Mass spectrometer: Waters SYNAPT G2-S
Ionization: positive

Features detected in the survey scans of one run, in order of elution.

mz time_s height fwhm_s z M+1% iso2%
766.530 571 5.3e4 38 1 40 -
828.548 571 4.7e4 17 1 47 -
745.474 571 4.3e4 17 1 44 13
792.547 571 4.1e4 42 1 40 -
627.531 571 3.1e4 72 1 43 15
836.608 571 3.1e4 17 1 42 -
846.535 571 3.0e4 17 1 51 26
718.534 571 2.8e4 42 1 44 12
756.549 571 2.8e4 26 1 44 -
834.594 571 2.7e4 17 1 48 -
761.584 571 2.6e4 47 1 63 21
603.531 571 2.3e4 38 1 40 14
826.566 571 2.3e4 21 1 43 -
824.551 571 2.2e4 26 1 46 -
778.532 571 2.1e4 17 1 41 -
814.626 571 2.0e4 42 1 41 11
786.499 571 1.9e4 35 1 40 17
623.500 571 1.7e4 42 1 45 20
794.561 571 1.4e4 46 1 43 -
798.536 571 1.4e4 17 1 45 -
815.695 571 1.4e4 46 1 59 -
740.516 571 1.2e4 47 1 46 -
487.358 571 1.0e4 16 - - -
577.516 571 9.3e3 55 1 36 -
837.676 571 9.1e3 17 1 48 -
844.520 571 8.8e3 21 1 33 -
734.565 571 8.7e3 46 1 34 -
785.648 571 8.1e3 42 1 53 -
742.532 571 7.8e3 55 1 39 -
518.319 571 7.6e3 17 - - -
621.481 571 7.1e3 35 - - -
812.513 571 6.8e3 47 - - -
811.665 571 6.7e3 35 1 56 -
752.554 571 6.6e3 42 1 42 -
771.489 571 6.3e3 21 - - -
761.448 571 6.3e3 17 1 46 21
807.631 571 6.0e3 21 - - -
787.662 571 5.9e3 42 1 62 -
796.577 571 5.3e3 42 1 29 -
813.677 571 4.4e3 42 1 46 -
809.644 571 4.3e3 21 - - -
743.463 571 4.3e3 21 - - -
649.515 571 4.1e3 39 1 50 -
749.505 571 3.9e3 17 - - -
816.544 571 3.9e3 26 1 83 -
802.474 571 3.9e3 38 1 38 39
361.146 571 3.8e3 21 - - -
723.489 571 3.8e3 12 - - -
575.410 571 3.6e3 25 - - -
759.632 571 3.5e3 38 1 56 -
794.503 571 3.5e3 26 - - -
801.679 571 3.3e3 46 1 42 -
738.501 571 3.2e3 42 1 54 -
521.343 571 3.0e3 12 - - -
803.534 571 2.8e3 16 - - -
752.518 571 2.8e3 30 - - -
822.592 571 2.7e3 35 - - -
599.499 571 2.7e3 26 - - -
665.511 571 2.6e3 16 - - -
575.500 571 2.3e3 63 1 39 -
840.639 571 2.1e3 42 - - -
670.410 571 1.9e3 35 - - -
714.505 571 1.8e3 60 - - -
656.592 571 1.8e3 30 - - -
149.132 571 1.7e3 74 - - -
849.561 571 1.7e3 38 - - -
524.369 576 1.6e6 16 1 26 4
546.351 576 7.5e5 12 1 26 4
482.322 576 2.4e5 12 - - -
562.324 576 9.9e4 16 1 27 -
487.277 576 5.8e4 12 1 22 -
464.312 576 5.5e4 16 1 24 -
341.304 576 4.1e4 16 - - -
504.304 576 3.8e4 16 - - -
337.273 576 3.5e4 16 - - -
429.317 576 3.3e4 25 - - -
385.290 576 3.0e4 25 - - -
341.265 576 2.8e4 16 - - -
506.358 576 2.8e4 16 1 28 -
297.239 576 2.4e4 12 - - -
355.281 576 2.4e4 16 1 19 -
399.306 576 2.0e4 16 1 23 -
473.342 576 2.0e4 16 - - -
443.332 576 1.9e4 16 1 29 -
377.264 576 1.4e4 25 - - -
104.107 576 1.1e4 16 - - -
660.418 576 5.7e3 16 - - -
664.414 576 4.9e3 12 - - -
517.368 576 4.7e3 42 - - -
814.526 576 4.4e3 37 1 59 -
806.508 576 4.0e3 21 1 75 -
686.397 576 2.7e3 16 - - -
634.404 576 2.4e3 30 - - -
772.483 576 2.3e3 30 - - -
672.418 580 4.3e4 17 1 34 -
687.492 580 2.0e4 21 1 44 13
703.466 580 1.3e4 21 1 52 -
171.149 580 2.1e3 80 - - -
848.557 580 1.8e3 55 - - -
608.388 583 7.7e3 21 - - -
630.371 583 5.8e3 12 1 37 -
756.483 583 1.9e3 12 - - -
842.562 588 2.2e4 17 1 50 -
311.254 588 1.8e4 17 1 18 -
533.375 588 1.4e4 21 - - -
820.579 588 1.1e4 35 1 54 -
698.432 588 9.3e3 12 - - -
782.503 588 6.1e3 17 - - -
656.385 588 5.8e3 21 - - -
838.618 588 5.7e3 17 - - -
807.630 588 5.4e3 17 - - -
563.345 588 5.0e3 13 - - -
800.544 588 4.9e3 30 - - -
840.580 588 4.9e3 26 - - -
751.520 588 4.5e3 17 - - -
818.601 588 3.9e3 21 1 35 -
808.507 588 2.4e3 42 - - -
772.514 588 1.9e3 17 - - -
617.506 588 1.8e3 38 - - -
269.226 592 4.8e4 13 - - -
538.383 592 1.5e4 17 1 33 -
170.096 592 5.8e3 64 1 17 -
813.509 592 5.2e3 22 - - -
369.350 597 3.3e4 22 1 26 -
816.534 597 4.5e3 22 - - -
700.448 597 2.5e3 29 - - -
678.467 597 2.0e3 22 - - -
732.549 600 4.1e4 17 1 43 -
754.531 600 2.2e4 17 1 40 -
770.504 600 6.8e3 17 1 47 -
325.271 600 2.2e3 17 - - -
785.583 605 6.4e4 15 - - -
794.053 605 2.7e3 20 1 26 -
758.565 609 7.6e5 29 1 43 10
781.049 609 8.7e3 33 1 25 -
780.547 617 1.9e6 17 1 43 11
796.521 617 3.6e5 17 1 44 17
721.473 617 4.3e4 17 1 40 11
810.593 617 2.9e4 17 1 46 17
737.447 617 9.6e3 17 1 35 17
836.608 617 8.4e3 17 1 35 -
848.535 617 8.3e3 32 1 46 -
826.565 617 6.8e3 17 1 47 -
574.381 617 6.7e3 13 - - -
597.482 617 4.6e3 17 1 39 10
575.501 617 3.9e3 17 - - -
552.400 617 3.2e3 25 - - -
747.487 617 2.8e3 17 1 59 -
781.665 617 2.4e3 33 - - -
844.520 617 2.3e3 17 - - -
828.532 617 1.7e3 37 1 34 -
824.533 620 1.8e3 25 1 77 -
765.517 634 4.1e3 25 - - -
310.309 634 2.1e3 25 - - -
749.543 637 3.7e3 20 1 47 -
772.619 637 2.8e3 20 1 37 -
613.440 640 1.8e3 23 - - -
413.264 645 1.3e4 16 - - -
641.508 649 4.1e3 20 1 31 -
657.483 649 3.2e3 20 1 48 -
811.604 649 1.9e3 12 - - -
834.595 653 1.8e4 28 1 52 -
615.492 653 3.4e3 16 - - -
822.538 653 2.7e3 21 - - -
631.466 653 2.6e3 16 - - -
643.524 662 6.6e3 20 1 38 -
659.497 662 5.6e3 15 1 39 -
790.556 662 3.6e3 12 1 43 -
802.534 662 2.1e3 20 1 76 -
628.600 662 2.0e3 20 1 49 -
173.078 662 1.7e3 141 - - -
668.593 662 1.7e3 20 - - -
338.341 665 4.2e3 25 - - -
312.325 673 1.6e4 16 - - -
617.508 673 6.7e3 20 1 44 -
633.483 673 4.9e3 20 1 39 -
441.295 673 1.7e3 23 - - -
828.548 677 5.0e3 25 1 59 9
217.104 682 2.3e3 141 - - -
279.092 682 2.0e3 144 - - -
602.584 685 2.0e3 16 1 52 -
778.532 690 4.6e3 43 1 31 -
800.516 690 2.5e3 49 - - -
659.500 690 1.7e3 25 - - -
708.508 710 2.9e4 12 1 48 12
804.549 710 2.7e4 35 1 52 -
826.531 710 1.3e4 32 1 50 -
663.449 710 1.2e4 16 1 39 -
685.433 710 7.2e3 16 1 50 -
842.504 710 6.3e3 32 1 44 24
639.491 710 4.6e3 20 - - -
655.465 710 4.4e3 23 - - -
754.533 710 2.9e3 56 1 45 -
705.481 710 2.2e3 21 1 26 -
830.565 713 4.0e4 20 1 49 -
779.535 713 1.8e3 51 - - -
782.562 718 2.9e3 28 1 21 -
811.599 725 5.7e3 51 1 33 -
848.553 730 2.3e3 51 1 60 -
802.531 753 2.2e4 20 1 53 -
